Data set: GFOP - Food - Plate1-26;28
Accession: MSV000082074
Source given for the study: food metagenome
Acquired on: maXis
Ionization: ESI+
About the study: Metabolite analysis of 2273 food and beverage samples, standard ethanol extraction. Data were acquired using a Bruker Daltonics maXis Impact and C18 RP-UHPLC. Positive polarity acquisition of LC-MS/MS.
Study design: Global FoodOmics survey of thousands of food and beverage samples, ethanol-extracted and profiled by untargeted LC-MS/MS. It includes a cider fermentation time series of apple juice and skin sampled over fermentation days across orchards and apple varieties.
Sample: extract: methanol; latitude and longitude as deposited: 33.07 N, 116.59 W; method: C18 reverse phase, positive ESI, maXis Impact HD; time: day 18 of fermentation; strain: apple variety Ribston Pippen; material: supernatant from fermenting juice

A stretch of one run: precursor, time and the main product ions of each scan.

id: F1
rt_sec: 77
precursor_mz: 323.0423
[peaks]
[164.983] 1.000 | [148.989] 0.295 | [205.015] 0.145 | [206.995] 0.141 |
[261.039] 0.134 | [177.020] 0.101 | [134.973] 0.082 | [163.039] 0.075 |
[116.964] 0.073 | [187.005] 0.073 | [176.982] 0.067 | [146.974] 0.052 |
[113.023] 0.051 | [162.993] 0.049 | [159.011] 0.046 | [231.033] 0.043 |
[145.085] 0.043 | [207.051] 0.041 | [85.031] 0.040
END

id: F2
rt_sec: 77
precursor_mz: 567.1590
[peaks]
[251.044] 1.000 | [233.033] 0.935 | [391.092] 0.930 | [347.101] 0.925 |
[349.081] 0.810 | [293.054] 0.771 | [209.034] 0.434 | [231.053] 0.427 |
[275.044] 0.416 | [215.023] 0.385 | [329.090] 0.368 | [373.080] 0.364 |
[305.090] 0.350 | [305.031] 0.315 | [269.055] 0.306 | [307.071] 0.296 |
[285.103] 0.264 | [287.080] 0.252 | [392.095] 0.236 | [331.069] 0.233 |
[205.035] 0.217 | [375.036] 0.211 | [191.022] 0.209 | [249.066] 0.180 |
[287.022] 0.180 | [223.047] 0.171 | [207.053] 0.167 | [347.045] 0.140
END

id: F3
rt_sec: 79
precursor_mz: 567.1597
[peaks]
[391.092] 1.000 | [233.033] 0.989 | [251.043] 0.909 | [347.100] 0.883 |
[349.082] 0.726 | [293.053] 0.640 | [305.090] 0.387 | [231.054] 0.347 |
[275.044] 0.346 | [329.090] 0.343 | [209.033] 0.328 | [287.080] 0.284 |
[269.057] 0.272 | [305.030] 0.265 | [249.063] 0.212 | [307.071] 0.200 |
[331.069] 0.198 | [392.096] 0.190 | [373.080] 0.188 | [287.020] 0.187 |
[348.110] 0.178 | [285.102] 0.175 | [375.040] 0.173 | [191.021] 0.172 |
[215.019] 0.157 | [319.104] 0.142 | [235.028] 0.136 | [205.038] 0.124
END

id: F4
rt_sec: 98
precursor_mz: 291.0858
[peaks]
[139.039] 1.000 | [123.043] 0.597 | [164.984] 0.403 | [147.043] 0.232 |
[161.059] 0.150 | [207.064] 0.112 | [119.047] 0.105 | [146.973] 0.082 |
[131.000] 0.078 | [165.056] 0.070 | [140.043] 0.066 | [116.962] 0.064 |
[179.068] 0.057 | [149.012] 0.052 | [163.041] 0.049 | [221.035] 0.049 |
[189.053] 0.046 | [218.995] 0.044 | [90.950] 0.042 | [162.985] 0.041 |
[174.978] 0.041
END

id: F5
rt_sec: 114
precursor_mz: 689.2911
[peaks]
[231.112] 1.000 | [158.097] 0.430 | [214.085] 0.249 | [232.115] 0.145 |
[188.071] 0.087 | [497.131] 0.087 | [141.053] 0.076 | [233.102] 0.076
END

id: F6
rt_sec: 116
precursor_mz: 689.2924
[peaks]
[231.113] 1.000 | [158.097] 0.342 | [214.086] 0.322 | [232.117] 0.172 |
[497.134] 0.154 | [188.069] 0.106 | [159.099] 0.080 | [163.038] 0.062 |
[141.054] 0.056 | [215.089] 0.055 | [513.105] 0.055 | [481.168] 0.043
END

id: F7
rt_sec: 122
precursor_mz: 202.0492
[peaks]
[93.021] 1.000 | [112.028] 0.669 | [163.039] 0.544 | [135.044] 0.357 |
[84.017] 0.328 | [149.013] 0.321 | [121.032] 0.316 | [117.032] 0.281 |
[131.002] 0.235 | [99.020] 0.180 | [167.024] 0.136 | [145.028] 0.130 |
[75.010] 0.094 | [89.037] 0.083 | [112.992] 0.072 | [98.975] 0.069 |
[134.994] 0.060 | [56.966] 0.057 | [119.001] 0.056 | [165.006] 0.055 |
[136.047] 0.054 | [118.038] 0.051 | [94.020] 0.050
END

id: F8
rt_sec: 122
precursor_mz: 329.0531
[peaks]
[163.039] 1.000 | [252.977] 0.333 | [135.044] 0.283 | [164.982] 0.188 |
[131.000] 0.167 | [145.027] 0.121 | [147.044] 0.107 | [117.034] 0.104 |
[273.027] 0.097 | [149.014] 0.096 | [234.968] 0.095 | [164.041] 0.070 |
[227.000] 0.069 | [163.006] 0.059 | [187.145] 0.053 | [244.961] 0.051 |
[253.983] 0.050 | [210.065] 0.048 | [233.035] 0.046 | [237.007] 0.045 |
[167.025] 0.040
END

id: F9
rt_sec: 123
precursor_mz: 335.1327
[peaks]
[163.038] 1.000 | [149.012] 0.287 | [131.002] 0.231 | [135.043] 0.222 |
[167.022] 0.186 | [273.027] 0.142 | [145.028] 0.121 | [164.042] 0.092 |
[329.053] 0.058 | [117.034] 0.058 | [323.067] 0.057 | [237.028] 0.051 |
[85.029] 0.048 | [263.044] 0.047 | [113.022] 0.044 | [181.050] 0.043
END

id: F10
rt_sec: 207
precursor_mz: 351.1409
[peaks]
[331.049] 1.000 | [349.060] 0.824 | [107.049] 0.501 | [313.037] 0.245 |
[238.048] 0.181 | [332.054] 0.179 | [243.017] 0.174 | [261.029] 0.150 |
[225.008] 0.133 | [189.009] 0.132 | [175.034] 0.115 | [247.057] 0.099 |
[219.019] 0.093 | [237.026] 0.090 | [98.976] 0.085 | [304.069] 0.078 |
[170.997] 0.076 | [201.005] 0.068 | [108.052] 0.068 | [85.027] 0.061 |
[275.092] 0.060 | [206.995] 0.053 | [295.030] 0.052 | [207.017] 0.049 |
[73.026] 0.043
END

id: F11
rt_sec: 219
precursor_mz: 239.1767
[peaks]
[221.106] 1.000 | [193.075] 0.885 | [203.094] 0.652 | [175.064] 0.521 |
[207.090] 0.441 | [120.062] 0.356 | [157.053] 0.320 | [189.080] 0.275 |
[129.067] 0.224 | [219.090] 0.213 | [185.085] 0.179 | [111.057] 0.168 |
[161.049] 0.164 | [143.037] 0.147 | [175.118] 0.146 | [237.100] 0.142 |
[171.070] 0.132 | [201.080] 0.128 | [69.071] 0.116 | [184.123] 0.098 |
[126.062] 0.080 | [86.976] 0.077 | [211.084] 0.076 | [222.108] 0.070 |
[194.078] 0.067 | [179.059] 0.060 | [135.068] 0.058 | [147.033] 0.058
END

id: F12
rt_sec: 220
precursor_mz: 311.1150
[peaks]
[221.106] 1.000 | [175.118] 0.695 | [184.122] 0.679 | [107.049] 0.657 |
[243.017] 0.470 | [203.096] 0.464 | [239.117] 0.459 | [239.176] 0.426 |
[120.062] 0.365 | [129.067] 0.325 | [193.075] 0.312 | [261.028] 0.296 |
[225.007] 0.271 | [126.062] 0.252 | [135.067] 0.205 | [175.064] 0.201 |
[175.034] 0.178 | [309.167] 0.168 | [111.057] 0.156 | [166.110] 0.145 |
[219.018] 0.130 | [169.049] 0.114 | [206.996] 0.109 | [219.090] 0.106 |
[69.071] 0.098 | [97.027] 0.093 | [185.087] 0.091 | [238.049] 0.090
END

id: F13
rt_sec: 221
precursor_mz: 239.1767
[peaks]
[221.106] 1.000 | [193.074] 0.917 | [175.065] 0.862 | [203.095] 0.666 |
[207.091] 0.547 | [120.061] 0.510 | [189.080] 0.391 | [157.054] 0.341 |
[219.090] 0.280 | [129.069] 0.277 | [111.057] 0.273 | [161.047] 0.269 |
[69.071] 0.255 | [185.084] 0.236 | [179.060] 0.162 | [143.038] 0.159 |
[184.120] 0.156 | [201.081] 0.156 | [237.098] 0.137 | [171.069] 0.134 |
[111.116] 0.126 | [211.085] 0.114 | [56.969] 0.099 | [135.066] 0.092 |
[175.113] 0.089 | [126.062] 0.081 | [222.111] 0.079 | [147.032] 0.079
END

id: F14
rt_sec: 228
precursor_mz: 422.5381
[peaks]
[149.012] 1.000 | [167.023] 0.636 | [131.001] 0.464 | [208.095] 0.290 |
[131.051] 0.181 | [120.081] 0.167 | [160.135] 0.146 | [145.049] 0.128
END

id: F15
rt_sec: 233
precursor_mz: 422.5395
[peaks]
[149.012] 1.000 | [131.001] 0.623 | [167.023] 0.413 | [333.061] 0.403 |
[385.054] 0.375 | [393.968] 0.216 | [147.044] 0.162 | [202.110] 0.152
END

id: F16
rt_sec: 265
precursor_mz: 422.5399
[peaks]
[149.011] 1.000 | [131.002] 0.669 | [167.023] 0.380 | [112.992] 0.130 |
[331.957] 0.114 | [98.976] 0.108 | [413.970] 0.097 | [351.963] 0.092
END

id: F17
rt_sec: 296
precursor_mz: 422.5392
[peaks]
[131.001] 1.000 | [149.012] 0.868 | [167.023] 0.473 | [98.974] 0.260 |
[223.048] 0.235 | [297.991] 0.226 | [393.966] 0.205 | [189.006] 0.132 |
[116.986] 0.123
END

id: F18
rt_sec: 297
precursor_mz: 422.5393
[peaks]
[149.010] 1.000 | [131.000] 0.999 | [167.021] 0.777 | [98.977] 0.182 |
[150.019] 0.172 | [119.003] 0.148
END

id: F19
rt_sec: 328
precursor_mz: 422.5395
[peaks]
[149.012] 1.000 | [131.003] 0.648 | [167.022] 0.406 | [112.991] 0.197 |
[116.984] 0.148 | [289.944] 0.132 | [331.953] 0.105 | [239.048] 0.103 |
[393.966] 0.098
END

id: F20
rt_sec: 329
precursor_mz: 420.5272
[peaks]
[149.012] 1.000 | [131.000] 0.691 | [167.022] 0.691 | [185.037] 0.108 |
[134.998] 0.107 | [415.970] 0.104
END

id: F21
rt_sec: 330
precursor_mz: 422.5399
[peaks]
[149.012] 1.000 | [131.001] 0.970 | [167.022] 0.518 | [223.047] 0.167 |
[393.968] 0.159 | [239.043] 0.147 | [297.995] 0.108 | [221.032] 0.095 |
[289.943] 0.094 | [112.986] 0.091 | [413.976] 0.091
END

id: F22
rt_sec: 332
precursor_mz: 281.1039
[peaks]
[133.065] 1.000 | [149.011] 0.317 | [131.000] 0.189 | [167.024] 0.165 |
[221.033] 0.165 | [105.071] 0.126 | [239.043] 0.106 | [134.065] 0.089 |
[112.992] 0.086 | [161.012] 0.086 | [143.003] 0.072 | [179.025] 0.067 |
[123.082] 0.066 | [98.975] 0.053 | [79.053] 0.049 | [116.985] 0.044
END

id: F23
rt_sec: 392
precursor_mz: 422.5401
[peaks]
[149.011] 1.000 | [131.001] 0.531 | [167.023] 0.469 | [223.048] 0.195 |
[393.968] 0.162
END

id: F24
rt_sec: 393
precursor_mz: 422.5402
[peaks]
[131.001] 1.000 | [149.012] 0.864 | [167.023] 0.454 | [393.971] 0.289 |
[98.976] 0.278 | [237.025] 0.150 | [150.016] 0.140 | [239.046] 0.119
END

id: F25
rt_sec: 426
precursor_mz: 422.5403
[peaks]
[131.001] 1.000 | [149.011] 0.930 | [167.020] 0.315 | [98.974] 0.168
END

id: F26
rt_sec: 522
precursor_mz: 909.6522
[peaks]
[909.647] 1.000 | [173.153] 0.027
END

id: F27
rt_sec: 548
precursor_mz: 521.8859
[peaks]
[115.112] 1.000 | [246.117] 0.870
END

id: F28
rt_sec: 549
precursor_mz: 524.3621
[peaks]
[524.363] 1.000 | [522.597] 0.237 | [381.333] 0.125 | [184.887] 0.041
END

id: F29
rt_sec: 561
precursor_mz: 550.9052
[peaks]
[173.156] 1.000 | [115.112] 0.805 | [205.069] 0.796 | [117.092] 0.715
END

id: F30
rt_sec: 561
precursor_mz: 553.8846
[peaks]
[553.885] 1.000 | [550.628] 0.405 | [551.632] 0.309 | [552.380] 0.030 |
[173.153] 0.029 | [298.349] 0.029 | [429.291] 0.028 | [146.911] 0.027 |
[135.001] 0.025
END
